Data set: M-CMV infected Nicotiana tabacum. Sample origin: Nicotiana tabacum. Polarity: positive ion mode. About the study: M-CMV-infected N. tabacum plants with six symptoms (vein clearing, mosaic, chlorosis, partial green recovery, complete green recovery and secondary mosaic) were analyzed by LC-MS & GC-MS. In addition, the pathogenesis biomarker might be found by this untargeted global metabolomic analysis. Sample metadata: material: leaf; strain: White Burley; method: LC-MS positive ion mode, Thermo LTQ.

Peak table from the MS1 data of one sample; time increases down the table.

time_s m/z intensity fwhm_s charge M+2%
1 178.9 5.5e4 2 - -
1 296.9 2.7e4 2 - -
1 210.9 2.7e4 2 - -
1 281.8 2.6e4 2 - -
1 192.1 2.0e4 2 - -
1 364.9 1.5e4 2 1 -
1 268.0 1.3e4 2 - -
1 264.1 1.3e4 2 - -
30 295.9 2.3e4 5 - -
31 348.2 3.0e4 1 - -
31 705.0 2.5e4 6 - -
31 609.9 2.4e4 3 - -
31 499.4 1.5e4 3 - -
31 522.4 1.5e4 2 - -
31 273.0 1.3e4 2 - -
31 965.7 1.3e4 8 - -
31 366.1 1.2e4 3 - -
31 500.4 1.2e4 3 - -
32 418.4 3.8e4 3 - -
32 538.2 3.8e4 2 - -
32 432.3 3.1e4 5 - -
32 691.2 3.1e4 2 - -
32 425.5 3.1e4 2 - -
32 403.7 2.8e4 3 - -
32 438.4 2.8e4 5 - -
32 389.8 2.6e4 5 - -
32 676.9 2.5e4 4 - -
32 652.9 2.4e4 8 - -
32 476.2 2.4e4 5 - -
32 754.0 2.2e4 5 - -
32 591.9 2.2e4 6 - -
32 597.7 2.2e4 3 - -
32 439.6 2.1e4 3 - -
32 616.6 1.9e4 2 - -
32 752.7 1.8e4 3 - -
32 647.5 1.5e4 2 - -
32 484.9 1.5e4 2 - -
32 255.3 1.3e4 3 - -
32 507.0 1.3e4 3 - -
32 758.2 1.2e4 3 - -
32 378.8 1.2e4 2 - -
32 390.3 3.5e4 5 - -
32 261.0 3.3e4 3 - -
32 509.4 3.1e4 3 - -
32 253.9 3.0e4 3 - -
32 487.7 3.0e4 2 - -
32 495.0 2.9e4 5 - -
32 188.0 2.8e4 5 - -
32 251.7 2.6e4 3 - -
32 490.4 2.4e4 6 - -
32 482.6 2.3e4 3 - -
32 400.1 2.3e4 4 - -
32 392.1 2.2e4 4 - -
32 508.1 2.1e4 2 - -
32 553.6 2.1e4 3 - -
32 587.9 2.1e4 9 - -
32 520.7 2.0e4 3 - -
32 478.5 1.9e4 5 - -
32 852.6 1.9e4 3 - -
32 892.0 1.8e4 2 - -
32 594.8 1.6e4 3 - -
32 564.6 1.6e4 2 - -
32 947.2 1.6e4 3 - -
32 699.2 1.5e4 3 - -
32 969.7 1.4e4 3 - -
32 567.1 1.3e4 3 - -
33 262.1 6.7e4 5 - -
33 400.6 5.5e4 2 - -
33 460.3 4.7e4 5 - -
33 263.8 4.7e4 4 - -
33 260.7 4.3e4 5 - -
33 432.9 3.3e4 4 - -
33 481.4 3.1e4 2 - -
33 689.7 3.1e4 4 - -
33 645.5 2.9e4 2 - -
33 661.5 2.9e4 3 - -
33 197.0 2.7e4 6 - -
33 608.1 2.6e4 2 - -
33 332.8 2.6e4 4 - -
33 784.2 2.6e4 3 - -
33 483.9 2.5e4 4 - -
33 376.4 2.5e4 5 - -
33 736.9 2.4e4 8 - -
33 884.9 2.3e4 2 - -
33 857.2 2.3e4 7 - -
33 613.4 2.3e4 5 - -
33 776.7 2.3e4 7 - -
33 420.1 2.2e4 2 - -
33 502.2 2.1e4 5 - -
33 708.7 1.9e4 3 - -
33 240.8 1.9e4 5 - -
33 796.3 1.9e4 4 - -
33 870.8 1.8e4 3 - -
33 513.2 1.8e4 3 - -
33 801.9 1.7e4 5 - -
33 226.1 1.6e4 3 - -
33 660.9 1.6e4 9 - -
33 470.0 1.6e4 2 - -
33 732.9 1.4e4 3 - -
33 620.0 1.4e4 4 - -
33 292.5 1.4e4 3 - -
33 459.0 6.5e4 5 - -
33 445.2 5.7e4 5 - -
33 216.9 5.6e4 5 - -
33 347.5 4.6e4 3 - -
33 446.2 3.7e4 4 - -
33 516.1 3.3e4 2 - -
33 379.6 3.2e4 2 - -
33 361.1 3.1e4 4 - -
33 488.3 3.0e4 4 - -
33 839.6 3.0e4 3 - -
33 429.3 2.9e4 5 - -
33 611.1 2.8e4 5 - -
33 206.8 2.7e4 2 - -
33 533.3 2.6e4 3 - -
33 587.2 2.5e4 4 - -
33 591.2 2.5e4 3 - -
33 206.0 2.3e4 6 - -
33 305.8 2.3e4 3 - -
33 447.6 2.3e4 3 - -
33 389.2 2.3e4 3 - -
33 573.2 2.3e4 4 - -
33 142.1 2.1e4 5 - -
33 635.7 2.1e4 3 - -
33 673.6 2.0e4 3 - -
33 595.3 2.0e4 6 - -
33 671.1 2.0e4 2 - -
33 921.5 1.9e4 4 - -
33 368.4 1.7e4 5 - -
33 705.8 1.4e4 3 - -
33 924.0 1.4e4 3 - -
33 778.2 1.4e4 5 - -
33 692.7 1.3e4 3 - -
33 334.8 1.2e4 5 - -
33 958.9 1.1e4 7 - -
33 443.1 6.3e4 2 - -
33 459.7 4.9e4 4 - -
33 542.0 4.8e4 3 - -
33 346.1 4.1e4 2 - -
33 625.9 3.9e4 3 - -
33 160.0 3.9e4 5 - -
33 265.8 3.5e4 3 - -
33 161.0 3.4e4 5 - -
33 560.7 3.3e4 2 - -
33 747.0 3.3e4 3 - -
33 394.3 3.2e4 3 - -
33 517.2 3.2e4 5 - -
33 444.2 3.2e4 2 - -
33 529.0 3.1e4 4 - -
33 419.4 3.1e4 2 - -
33 502.9 3.0e4 5 - -
33 548.0 2.8e4 5 - -
33 473.1 2.8e4 3 - -
33 433.7 2.7e4 3 - -
33 231.1 2.6e4 5 - -
33 670.3 2.6e4 3 - -
33 614.3 2.4e4 3 - -
33 256.0 2.4e4 5 - -
33 602.9 2.3e4 6 - -
33 730.8 2.3e4 6 - -
33 295.1 2.3e4 4 - -
33 624.3 2.3e4 6 - -
33 493.3 2.2e4 3 - -
33 539.7 2.2e4 4 - -
33 497.5 2.1e4 4 - -
33 739.1 2.1e4 3 - -
33 491.5 2.0e4 4 - -
33 523.7 2.0e4 4 - -
33 525.7 2.0e4 3 - -
33 453.6 2.0e4 3 - -
33 411.0 1.8e4 8 - -
33 472.2 1.7e4 4 - -
33 578.8 1.7e4 4 - -
33 399.0 1.6e4 5 - -
33 274.1 1.4e4 4 - -
33 397.2 1.4e4 5 - -
33 866.3 1.2e4 4 - -
33 669.5 1.2e4 4 - -
34 545.1 5.9e4 3 - -
34 362.4 5.7e4 5 - -
34 644.6 5.3e4 4 - -
34 475.2 5.2e4 5 - -
34 503.5 5.0e4 4 - -
34 531.1 4.8e4 5 - -
34 541.1 4.5e4 3 - -
34 546.1 4.4e4 4 - -
34 932.1 4.3e4 2 1 -
34 518.2 3.4e4 4 - -
34 728.8 3.4e4 2 - -
34 717.8 3.4e4 3 - -
34 573.9 3.4e4 8 - -
34 595.9 3.3e4 5 - -
34 467.5 3.3e4 2 - -
34 383.1 3.2e4 2 - -
34 431.7 3.1e4 5 - -
34 430.5 3.1e4 5 - -
34 688.0 3.1e4 4 1 -
34 354.8 3.1e4 3 - -
34 461.3 3.0e4 5 - -
34 567.9 3.0e4 5 - -
